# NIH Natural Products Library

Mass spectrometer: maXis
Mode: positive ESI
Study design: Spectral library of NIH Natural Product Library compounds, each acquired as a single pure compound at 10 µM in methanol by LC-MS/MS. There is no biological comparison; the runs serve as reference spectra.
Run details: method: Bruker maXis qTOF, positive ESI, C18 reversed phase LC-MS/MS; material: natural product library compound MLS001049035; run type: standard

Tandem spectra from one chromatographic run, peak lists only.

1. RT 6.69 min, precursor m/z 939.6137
[
538.4082;17
538.3949;30
537.3917;42
504.5336;11
466.2482;11
428.2079;12
426.2703;12
426.2140;20
425.2173;100
421.6559;11
396.8131;12
365.2034;14
289.9364;13
281.1422;11
245.1454;15
233.1672;12
226.9547;16
220.9414;12
156.1341;12
154.0154;11
153.8943;14
149.1442;17
]

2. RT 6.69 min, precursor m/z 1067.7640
[
1064.7881;10
761.9115;14
556.3743;15
555.4136;12
555.3681;23
554.3755;27
553.3750;100
551.4150;10
539.4012;21
538.4020;19
537.3915;12
491.3613;10
487.7723;11
469.2397;11
460.4817;11
437.0959;16
433.3880;13
394.9321;11
372.9089;15
315.1892;11
313.1826;10
128.9554;14
]

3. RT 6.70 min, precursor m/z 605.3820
[
603.3868;26
543.3456;23
540.4083;24
540.3065;34
539.4001;23
538.9750;16
538.3947;76
537.3958;100
537.3498;27
537.3082;28
535.8135;20
392.9057;23
389.1550;39
371.3731;57
368.7696;46
329.1346;31
324.7478;32
230.0626;19
203.1817;19
202.0683;32
174.9325;36
98.0959;31
]

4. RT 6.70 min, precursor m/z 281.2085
[
246.8701;4
240.1602;31
212.2106;16
211.2086;36
201.0482;27
172.8578;4
150.0242;34
149.0220;100
121.0193;30
109.0958;43
]

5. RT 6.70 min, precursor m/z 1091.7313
[
581.3359;14
580.3337;9
579.3376;97
579.2093;9
578.3427;37
577.3361;100
556.9155;8
525.0474;7
472.1198;8
470.7931;8
421.6845;9
412.1429;8
411.1364;17
410.1688;8
409.1548;14
383.8259;9
305.9160;7
304.8378;8
298.2162;7
242.9533;22
240.9621;21
158.9749;7
]

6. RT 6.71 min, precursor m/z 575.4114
[
575.4114;100
573.3765;6
533.0904;6
528.8711;6
503.0859;5
467.5596;5
457.8330;6
420.1898;5
409.1259;6
393.2250;6
386.2666;7
373.9394;5
357.2496;6
347.8922;5
329.2427;6
302.1194;6
251.8751;6
240.9564;7
222.9427;5
168.9338;14
122.9360;5
103.8997;7
]

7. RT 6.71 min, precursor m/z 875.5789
[
873.1490;8
707.4938;8
553.7868;8
539.3826;9
538.3970;28
537.3925;100
533.8489;8
486.8582;10
475.2643;8
369.2014;8
363.1852;9
362.1863;20
361.2542;9
361.1755;48
320.8714;10
244.2175;10
226.9476;14
189.1257;27
188.0115;10
133.9776;10
133.0646;9
131.0838;8
]

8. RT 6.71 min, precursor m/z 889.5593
[
828.9854;13
569.5262;14
540.3798;16
539.4131;25
538.3977;26
537.3955;100
478.1671;16
390.1016;12
379.3392;16
376.3192;21
374.2974;17
374.2397;14
373.2393;13
372.1689;12
371.1790;19
344.8733;12
307.1912;16
286.8807;11
265.9682;15
243.9377;14
226.9336;11
149.0955;19
]

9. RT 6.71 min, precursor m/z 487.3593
[
487.3589;100
485.3136;7
482.2493;2
473.4784;5
460.8488;5
458.9452;7
449.6931;8
419.1920;10
416.1768;4
387.9034;6
383.4359;8
383.0190;4
381.8902;2
316.0411;6
311.1948;9
306.8495;6
268.0202;7
218.7546;6
217.2441;6
214.2040;7
148.1153;8
110.9810;11
]

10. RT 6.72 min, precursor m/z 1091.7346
[
854.0939;7
581.3246;17
580.3427;20
579.3399;33
578.3314;35
577.3366;100
562.0276;8
554.6302;7
537.3898;7
411.1373;22
410.1479;9
409.1525;27
404.0493;12
357.7539;7
337.8463;8
288.9306;9
242.9589;15
240.9600;56
238.9156;7
173.1993;9
128.9551;10
107.9658;9
]

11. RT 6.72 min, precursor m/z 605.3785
[
562.3579;21
539.3981;27
538.3950;58
537.4879;25
537.3976;100
536.3303;31
410.9515;38
405.2103;18
385.1682;18
375.2144;32
372.1788;19
371.2310;19
351.9017;24
236.0020;25
234.8934;34
225.9782;25
195.9336;22
189.9568;20
184.7915;25
162.9365;28
158.9647;21
107.0886;21
]

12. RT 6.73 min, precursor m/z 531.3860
[
531.3875;100
529.3241;7
520.5372;5
489.1971;5
484.3668;7
434.0881;5
433.2798;5
403.1916;4
371.1618;6
359.2196;5
350.1899;5
342.8765;5
266.9785;5
234.9971;5
161.0265;7
159.0023;6
144.0332;4
143.0173;10
140.1402;4
130.9608;6
115.0218;8
104.9981;5
]

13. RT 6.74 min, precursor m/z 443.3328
[
443.3328;100
439.9921;5
431.8476;8
360.4050;10
358.1491;10
356.7907;7
330.1497;9
324.1954;8
323.2142;7
320.1016;9
319.1267;10
319.0912;8
307.2329;6
291.1710;9
291.1347;8
291.1160;6
274.0951;11
273.1042;7
273.0483;5
239.2448;11
205.0468;11
180.9374;8
]

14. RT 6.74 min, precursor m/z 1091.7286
[
787.8657;11
581.3192;14
580.3437;16
579.3353;56
578.3379;41
577.3342;100
537.4000;16
524.9830;9
514.1904;10
462.7732;12
414.1425;10
411.1432;18
410.1542;26
409.1522;43
405.8554;15
355.1835;10
298.9106;9
293.3111;11
270.9705;11
244.9583;12
242.9490;14
240.9582;14
]

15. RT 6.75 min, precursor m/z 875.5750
[
809.5145;12
720.7792;14
677.5266;13
591.3373;13
539.3950;12
538.2216;14
537.3907;100
528.0657;17
439.0366;12
422.1501;15
408.8077;13
403.1974;13
374.1702;16
363.2406;15
361.7325;14
361.1777;27
357.1968;17
285.0732;13
226.9517;32
220.9382;15
189.1210;12
134.0697;14
]

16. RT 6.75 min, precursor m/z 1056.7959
[
540.3974;15
539.3986;47
538.3979;98
537.3957;100
]

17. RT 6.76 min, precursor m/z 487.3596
[
487.3599;100
485.3224;5
482.5641;5
456.8413;8
449.1657;6
437.1872;5
419.4721;5
419.1868;6
392.9725;5
386.9319;5
335.0098;5
328.9503;5
315.6804;8
305.1470;6
300.9340;6
298.9417;5
291.0115;5
282.8431;5
219.0167;6
207.0467;7
199.0523;5
168.9976;6
]

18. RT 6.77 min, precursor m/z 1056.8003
[
540.3962;13
539.3979;49
538.3989;100
537.3945;98
]

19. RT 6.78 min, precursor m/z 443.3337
[
443.3335;100
401.1863;16
353.9435;11
330.1357;20
326.0440;9
320.2089;14
317.1392;13
302.1128;9
301.0931;9
300.1166;10
291.1001;10
277.1486;12
276.3208;11
231.1961;13
223.0291;13
219.0905;11
205.9857;10
200.9975;11
184.8756;12
170.9959;9
163.1552;9
155.0223;14
]

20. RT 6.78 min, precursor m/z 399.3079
[
399.3109;100
393.7624;5
383.1985;7
378.0614;7
377.8951;7
348.1301;10
318.2034;7
289.1035;4
280.1653;9
244.0405;8
226.0891;6
217.1102;9
207.7979;5
205.8173;7
197.9980;1
186.1252;9
141.1057;8
]

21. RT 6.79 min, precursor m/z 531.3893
[
531.3876;100
490.7926;7
403.1919;7
395.0074;6
385.1763;6
339.1099;7
329.2322;9
325.6667;10
315.1222;8
243.1552;8
234.9944;11
219.1200;7
177.1243;6
166.9831;8
162.9798;8
161.0343;10
154.8638;6
144.0193;9
143.0163;15
135.8480;7
133.0349;6
105.0023;14
]

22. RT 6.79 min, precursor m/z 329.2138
[
273.0454;37
226.9848;32
220.9860;42
218.9995;42
212.9826;47
210.8791;32
199.8479;39
194.9378;33
191.9851;34
181.9162;32
180.9483;100
179.0339;33
164.9387;39
162.9351;43
161.9347;32
152.9453;38
143.0034;34
136.9324;50
134.9384;33
128.9869;53
126.9628;35
116.9274;35
]

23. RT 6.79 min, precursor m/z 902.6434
[
540.3909;17
538.5732;17
538.4393;19
538.3981;24
537.3915;42
391.3333;31
391.1955;17
389.2553;26
388.8058;18
388.2472;59
387.1885;18
386.1757;21
385.1768;100
362.9339;19
355.3378;17
348.0373;16
346.1759;16
343.9355;16
326.1231;18
316.8664;16
260.7558;23
96.9873;15
]

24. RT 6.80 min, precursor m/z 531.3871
[
531.3868;100
529.4122;4
529.3801;3
514.9048;4
479.1563;4
391.7037;4
385.1819;4
385.1493;4
342.2815;3
325.0351;4
243.9257;4
234.9908;4
217.9902;4
216.9852;8
215.0850;4
210.9948;4
198.9781;8
184.8757;4
161.0330;4
144.9378;3
143.0161;9
125.0705;4
]

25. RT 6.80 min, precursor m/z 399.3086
[
399.3087;100
379.1499;12
311.3182;20
290.1570;12
289.2830;21
226.1850;16
208.9587;20
175.0116;38
]

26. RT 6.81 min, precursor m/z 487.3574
[
487.3633;100
440.2227;4
428.7562;13
388.7707;14
387.1948;8
386.7524;10
366.1490;9
354.0298;8
317.9871;7
267.0928;11
256.1201;7
198.1046;9
197.0108;12
184.0674;11
162.0868;12
161.0420;13
149.1346;13
130.0788;12
]

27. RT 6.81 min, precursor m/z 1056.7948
[
540.3970;18
539.3976;49
538.4002;100
537.3959;96
]

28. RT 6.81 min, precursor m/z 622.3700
[
619.4410;40
581.3577;36
579.3749;34
579.3362;82
578.3316;67
537.3936;100
509.5175;43
423.1944;38
411.1389;57
410.1469;38
409.1265;36
385.1649;50
286.9351;34
267.0213;38
242.9546;69
240.9562;44
229.1641;37
223.9516;40
182.9432;38
170.9309;34
162.9926;40
142.0934;37
]

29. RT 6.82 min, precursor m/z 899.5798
[
876.7062;24
855.4685;24
806.5290;24
627.1717;31
541.3855;24
540.0006;23
539.3973;62
538.4072;19
537.3946;81
457.7826;18
424.2268;23
416.7907;19
388.2607;26
386.2046;17
385.1742;100
374.8719;27
319.1629;20
286.9587;19
260.9260;20
226.9579;19
190.9624;26
140.9191;26
]

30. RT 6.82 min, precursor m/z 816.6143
[
757.4086;13
737.5320;14
663.3718;14
539.3969;15
538.3920;47
537.3945;100
480.2242;12
471.3033;15
468.7488;15
459.2145;15
447.1734;13
443.9470;13
430.2906;20
401.1228;13
350.7421;15
328.9147;18
305.1718;13
299.0798;16
294.7040;15
273.0883;17
216.9366;23
184.8892;12
]

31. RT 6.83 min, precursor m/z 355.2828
[
355.2791;100
337.1702;25
221.1161;21
181.1653;30
171.1365;12
111.0399;17
]

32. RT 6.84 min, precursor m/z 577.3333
[
577.3303;34
575.4172;100
575.3530;29
574.4487;25
411.1477;24
409.1477;25
377.2222;26
371.1547;27
345.1620;30
335.1049;21
312.8264;36
291.2632;29
289.8620;38
242.9571;50
241.8659;36
240.9617;89
224.9414;34
214.1868;37
170.9282;35
168.9305;27
161.0949;28
107.9700;26
]

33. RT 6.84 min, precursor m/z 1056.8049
[
540.4012;14
539.3976;48
538.3992;100
537.3954;89
]

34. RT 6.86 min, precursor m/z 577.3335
[
575.4167;100
575.3555;25
543.2672;21
527.9478;34
469.7447;18
411.1418;21
409.1546;35
385.1476;28
376.9827;21
365.2925;27
353.1765;27
265.1091;30
263.1490;17
260.0715;15
242.9608;56
240.9623;80
224.9520;21
199.0947;19
186.9435;23
170.9335;54
168.9383;20
123.1172;24
]

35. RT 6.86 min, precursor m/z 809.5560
[
809.5464;100
754.8856;20
613.3475;20
607.2311;20
587.3378;23
578.6591;26
539.3936;23
538.4002;26
537.3952;58
505.9007;4
405.1387;26
404.9184;15
384.1851;19
310.9250;26
293.1514;35
240.1851;4
224.9236;24
158.9625;25
]

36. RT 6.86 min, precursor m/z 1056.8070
[
541.4006;4
540.3961;13
539.3991;57
538.3998;97
537.3958;100
]

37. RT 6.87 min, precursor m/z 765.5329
[
765.5350;100
763.5336;15
763.4896;11
757.1785;13
756.3190;10
648.3765;13
596.8102;10
570.2968;13
558.9516;11
539.4191;4
538.3934;36
537.3853;14
531.3529;22
456.8972;12
429.9810;12
415.7633;20
372.1640;12
336.3558;5
255.1012;17
251.1305;13
220.9919;17
121.0610;13
]

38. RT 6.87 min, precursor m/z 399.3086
[
399.3101;100
357.1899;13
350.3395;5
337.6894;10
335.1596;11
321.2320;7
311.2942;9
283.2553;7
282.1577;8
273.1935;8
217.7640;9
174.0204;7
170.0810;6
102.9667;10
]

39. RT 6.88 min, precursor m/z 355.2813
[
355.2814;100
317.2953;47
312.1931;33
267.1123;21
255.1377;4
101.0451;25
97.1030;46
97.0481;33
]

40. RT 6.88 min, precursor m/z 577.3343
[
577.3376;96
575.3936;100
437.1919;26
429.7787;28
411.1471;34
409.1465;25
366.8995;29
356.2877;37
356.2351;28
321.1000;31
302.1440;44
282.2747;33
242.9479;31
241.9615;30
240.9668;33
240.9043;39
196.9465;29
184.8783;46
179.1058;44
168.9393;49
143.0106;31
127.9020;29
]

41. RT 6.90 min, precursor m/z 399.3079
[
399.3066;100
397.3082;33
395.8853;16
352.1553;22
336.3660;24
312.2909;29
295.9688;38
283.2647;16
279.0931;11
276.2575;29
259.8976;17
257.7108;11
231.0686;20
95.0816;20
]

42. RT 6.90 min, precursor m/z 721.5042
[
721.5045;100
719.0221;6
704.8436;6
699.2117;7
695.1862;8
659.5261;6
649.4448;10
617.4193;6
603.3322;7
584.3546;7
575.6790;6
575.0249;6
537.3951;6
526.2741;6
508.4297;11
376.2665;5
367.0779;5
363.8286;7
329.1197;6
267.8734;9
217.0680;9
137.9482;11
]

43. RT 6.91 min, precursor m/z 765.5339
[
765.5293;100
743.6722;21
736.4010;18
687.2432;20
645.4390;15
622.9656;17
616.4561;20
593.3666;23
579.3043;12
539.4040;28
538.3915;26
538.3499;17
537.4061;41
481.7989;13
479.8524;8
392.1283;13
355.2771;27
321.2135;15
317.1705;21
251.1773;14
187.0764;25
]

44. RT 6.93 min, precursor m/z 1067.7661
[
556.3862;13
555.3672;33
555.2746;17
554.3737;52
553.5302;12
553.3663;100
552.4900;13
551.4056;29
547.5842;10
538.4043;10
537.3962;26
527.6083;10
451.8394;11
417.2654;12
386.1921;10
374.3126;11
342.8101;11
331.2137;13
259.9554;14
243.0742;13
158.9672;12
129.9900;11
]

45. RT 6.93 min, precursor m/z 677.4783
[
677.4780;100
674.9440;4
674.3649;4
557.3847;4
545.2673;4
538.4120;4
538.3820;5
537.3914;5
537.3804;5
487.7542;4
486.0064;5
482.2758;4
468.1405;4
435.8646;5
418.1644;4
404.1611;5
388.9662;6
365.0104;4
351.0583;4
339.7547;4
233.0178;6
194.1241;4
]

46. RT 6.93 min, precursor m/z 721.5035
[
721.5013;100
633.4813;5
589.3449;10
563.4106;15
562.9808;14
538.4200;14
537.5015;4
537.3855;26
506.7887;8
491.7888;13
385.1641;17
293.8669;16
260.8161;10
199.0241;19
197.7738;11
196.8651;10
]

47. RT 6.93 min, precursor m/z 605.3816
[
603.4057;17
567.4428;10
558.6823;9
547.4957;11
541.3798;16
540.4124;13
539.4011;23
538.8774;13
538.3930;21
537.3954;100
485.0153;16
407.4567;16
344.2340;10
333.2815;16
322.0845;14
310.3000;16
310.1353;18
267.0338;15
250.9692;13
223.0050;13
162.9389;15
131.9877;13
]

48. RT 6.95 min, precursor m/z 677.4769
[
677.4851;100
670.8456;7
619.5933;7
546.2817;9
538.4128;12
537.4514;6
537.3868;16
458.1869;7
452.4622;8
450.8041;6
449.9510;9
421.1657;7
402.2034;8
349.1669;8
331.1015;7
305.0882;10
270.9774;7
251.9669;6
239.0143;7
219.0021;9
210.1398;8
152.9871;11
]

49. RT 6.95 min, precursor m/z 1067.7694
[
785.5723;8
641.0990;8
597.0190;8
593.8089;8
575.8709;7
556.2959;20
555.3634;21
555.2698;10
554.3753;56
553.3694;100
552.8651;8
551.4072;13
537.3875;14
507.2997;9
422.2897;8
406.6582;12
371.1583;8
316.9407;8
315.1857;13
276.9763;9
276.7312;9
256.2563;7
]

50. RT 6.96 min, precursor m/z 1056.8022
[
540.3970;10
539.3979;40
538.3994;100
537.3968;79
]

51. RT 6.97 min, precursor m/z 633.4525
[
633.4529;100
631.4813;5
567.1586;5
537.3925;7
536.3533;4
524.1536;6
500.8875;6
475.3510;5
453.3215;6
437.2454;6
413.0400;5
385.1702;6
330.0919;5
329.1055;6
326.2090;6
288.1530;6
270.3386;5
248.9931;6
213.9972;6
202.9376;6
191.1877;4
120.9864;5
]

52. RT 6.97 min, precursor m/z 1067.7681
[
716.8948;11
556.3675;14
555.5624;12
555.4741;13
555.3615;29
555.2959;18
554.3795;67
553.3689;100
551.8728;12
551.4105;12
551.3633;14
538.3854;15
537.3766;32
414.4610;13
377.8327;13
369.8632;16
364.1403;13
360.8209;13
352.9067;12
313.1746;12
306.3824;14
172.9820;14
]

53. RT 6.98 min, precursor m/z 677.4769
[
677.4775;100
538.4310;18
538.3792;20
537.4039;40
534.3915;19
504.5959;15
416.9688;23
371.1576;14
342.0810;21
338.8823;18
333.1291;18
306.9087;20
299.1688;18
299.0690;14
287.0594;20
250.9630;19
231.0022;19
225.8854;16
216.0430;22
195.0042;16
160.0682;19
115.9544;14
]

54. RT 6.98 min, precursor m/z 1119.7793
[
857.7271;11
757.7196;12
607.3969;11
602.3650;12
574.9108;12
557.7656;15
539.3829;22
538.4036;52
537.4664;10
537.3968;100
536.1689;15
439.1076;11
404.7977;12
369.2281;12
369.1975;11
365.7638;10
265.9616;16
250.9693;12
219.0019;17
191.0033;10
169.0597;12
132.9889;13
]

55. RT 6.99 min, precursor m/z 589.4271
[
589.4310;100
587.8237;3
587.5486;3
587.4136;8
585.7458;4
585.1920;3
580.9196;4
549.2665;3
516.1552;4
499.5428;3
486.0851;3
460.6774;5
408.7874;5
398.8529;3
393.2108;11
386.1997;4
329.1449;3
309.3435;4
269.2106;3
248.7198;3
225.0484;3
202.8949;4
]

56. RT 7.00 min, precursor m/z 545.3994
[
545.4009;100
541.7917;11
499.3604;6
498.3780;7
411.1247;7
401.1536;9
331.1085;6
309.8443;6
250.9691;6
247.0277;7
245.0111;8
222.9900;7
220.9943;6
210.9769;6
194.9290;7
192.9362;7
182.9508;7
180.9480;9
164.9449;7
164.9235;7
152.9450;6
105.0021;7
]

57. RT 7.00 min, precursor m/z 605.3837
[
603.8553;11
603.4178;19
588.9388;15
585.4038;18
541.5833;16
538.3907;46
537.5058;23
537.3934;100
537.0906;9
535.1459;14
529.1041;17
473.7248;8
463.1841;15
406.7498;22
385.1600;12
369.2049;18
345.1465;22
334.2304;26
236.9686;24
232.9633;17
223.0079;25
202.0566;25
]

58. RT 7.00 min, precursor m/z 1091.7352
[
611.2284;6
580.3371;14
579.3347;58
578.3381;29
577.3345;100
553.9409;6
492.2124;7
412.1487;6
411.1473;26
411.0843;8
410.1542;14
409.1459;16
408.6627;7
355.9151;6
243.9530;7
242.9574;10
241.9631;5
240.9603;20
204.8387;5
194.0048;6
161.0289;5
154.8734;7
]

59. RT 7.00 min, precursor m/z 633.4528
[
633.4482;100
610.7217;22
599.4129;27
575.3494;18
567.4141;16
545.3693;14
538.3829;10
537.3918;47
452.1439;21
349.1588;11
327.1332;19
289.0690;15
283.0638;19
262.2676;17
245.0827;13
232.9998;19
226.9454;19
221.0062;11
217.9779;14
200.9689;20
145.1244;13
122.1010;18
]

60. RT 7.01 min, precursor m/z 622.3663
[
581.3419;34
579.3382;94
578.3333;32
539.4039;35
538.4218;31
537.3879;77
444.8815;32
337.1111;27
276.9360;28
244.9519;30
244.8896;27
242.9658;100
232.9967;31
229.1273;27
221.0269;39
213.0405;31
188.9403;29
184.8833;34
175.1613;29
170.9435;27
128.9505;29
117.0886;35
]

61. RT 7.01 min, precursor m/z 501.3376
[
499.3604;79
444.3821;100
416.1926;84
415.3120;66
413.3836;84
406.1479;84
344.1858;39
306.9747;63
290.8856;13
210.0846;42
158.9621;89
]

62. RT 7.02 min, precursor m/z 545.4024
[
545.4011;100
509.1723;5
433.5164;6
422.1547;5
417.0138;5
404.1328;5
390.1726;5
349.1992;9
348.7913;6
331.0887;7
302.0331;6
301.6942;7
295.0763;8
208.9815;8
180.9451;6
176.9494;6
166.1969;6
162.9391;6
139.8907;5
139.0070;5
134.9886;5
97.0108;5
]

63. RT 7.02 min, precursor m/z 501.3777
[
501.3788;100
499.7971;7
498.7210;6
481.2885;5
467.3146;3
463.1762;5
461.3191;6
432.2494;3
421.7867;4
413.4004;5
400.2618;6
380.1733;8
364.8967;5
356.0358;6
353.1238;6
342.2653;6
305.1611;8
298.3193;5
294.9088;6
239.0788;9
212.9273;7
211.0437;9
]
